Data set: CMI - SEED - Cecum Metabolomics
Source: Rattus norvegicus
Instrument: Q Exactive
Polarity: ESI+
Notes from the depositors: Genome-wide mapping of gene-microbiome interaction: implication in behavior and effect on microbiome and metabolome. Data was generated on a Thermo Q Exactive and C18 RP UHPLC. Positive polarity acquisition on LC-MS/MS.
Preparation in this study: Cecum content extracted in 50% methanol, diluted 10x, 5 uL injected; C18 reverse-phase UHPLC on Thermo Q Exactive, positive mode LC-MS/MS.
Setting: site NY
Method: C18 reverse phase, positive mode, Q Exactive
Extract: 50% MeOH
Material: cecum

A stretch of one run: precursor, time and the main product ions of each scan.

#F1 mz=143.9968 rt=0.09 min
84.9378=5 84.9598=100 97.0076=10 102.9481=5 102.9702=16 120.0236=34 120.9810=4 121.9660=11
122.0192=38 125.9644=5

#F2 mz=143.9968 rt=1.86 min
84.9598=100 86.0962=3 97.0078=15 102.0129=5 102.9701=16 120.0236=42 120.9808=5 121.9663=14
122.0192=39

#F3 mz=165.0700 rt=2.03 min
120.0806=82 123.0441=11 142.9669=75 165.0696=100

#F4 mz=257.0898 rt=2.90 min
140.0682=42 142.9060=6 180.8300=8 186.1031=10 214.0972=13 257.0867=100

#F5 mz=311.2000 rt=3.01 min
70.0653=8 86.0964=7 120.0810=9 228.9014=6 239.1791=11 251.1787=9 293.1707=9 311.1985=100

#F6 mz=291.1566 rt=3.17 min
64.0526=3 76.0519=3 86.0967=3 291.1559=100

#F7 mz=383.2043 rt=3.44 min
66.9357=5 70.0654=10 121.0823=5 198.8552=5 383.2043=100

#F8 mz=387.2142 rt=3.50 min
60.0366=5 86.0965=11 97.1037=5 99.0051=8 153.9834=7 315.3918=6 369.2022=29 387.2144=100

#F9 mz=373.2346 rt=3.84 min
70.0652=3 86.0966=3 155.0242=2 355.2250=11 373.2354=100

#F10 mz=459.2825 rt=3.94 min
64.9777=8 78.9539=4 80.9480=6 82.9722=5 97.8974=5 139.1414=5 146.0214=20 226.0449=24
451.8670=7 459.2827=100

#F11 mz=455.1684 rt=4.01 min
64.9778=24 70.0656=4 142.9386=100 206.8162=4 217.0813=5 228.2375=4 335.2186=6 355.1868=15
372.7011=5 455.1688=20

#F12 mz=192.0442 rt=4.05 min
56.9652=24 69.9712=2 83.9758=10 133.0650=3 167.0128=2 169.0285=55 187.0389=100 188.0438=2
